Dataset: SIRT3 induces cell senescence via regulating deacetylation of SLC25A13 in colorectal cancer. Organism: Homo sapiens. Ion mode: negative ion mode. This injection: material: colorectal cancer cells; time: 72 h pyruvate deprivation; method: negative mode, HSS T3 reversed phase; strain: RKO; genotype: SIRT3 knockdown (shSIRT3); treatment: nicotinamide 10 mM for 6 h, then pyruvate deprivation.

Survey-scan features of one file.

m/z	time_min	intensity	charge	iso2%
160.0498	9.20	2.5e5	-	-
173.0450	9.20	2.2e5	-	-
205.0713	9.20	2.0e5	-	-
173.0550	9.20	1.9e5	-	-
200.1276	9.22	3.1e5	-	-
383.1598	9.22	3.0e5	-	-
112.0497	9.22	2.9e5	-	-
133.0389	9.22	2.0e5	-	-
232.9299	9.23	4.4e5	-	-
233.9292	9.23	4.2e5	-	-
258.9147	9.23	4.2e5	-	-
191.9307	9.23	2.2e5	-	-
575.2735	9.23	1.9e5	-	-
257.0476	9.23	1.8e5	-	-
185.0802	9.25	1.3e6	1	-
350.1165	9.25	8.2e5	-	-
365.0255	9.25	7.4e5	1	-
297.1331	9.25	6.3e5	-	-
254.0658	9.25	6.2e5	-	-
141.0902	9.25	2.6e5	-	-
129.0538	9.27	1.6e6	1	-
244.0636	9.27	1.2e6	-	-
236.0914	9.27	1.1e6	-	-
122.0341	9.27	9.8e5	-	-
452.1480	9.27	9.3e5	-	-
263.1488	9.27	3.7e5	-	-
166.0604	9.27	3.7e5	-	-
218.0808	9.27	1.9e5	-	-
458.1044	9.28	9.1e5	1	-
175.0958	9.28	2.0e5	-	-
245.0918	9.30	4.5e5	-	-
628.2998	9.30	4.1e5	-	-
245.1382	9.30	3.0e5	-	-
212.0913	9.32	8.8e5	-	-
276.0864	9.32	5.3e5	-	-
723.2998	9.32	3.3e5	-	-
359.1334	9.33	4.0e5	-	-
333.0901	9.33	3.2e5	-	-
671.3056	9.33	2.7e5	-	-
577.1582	9.33	2.0e5	-	-
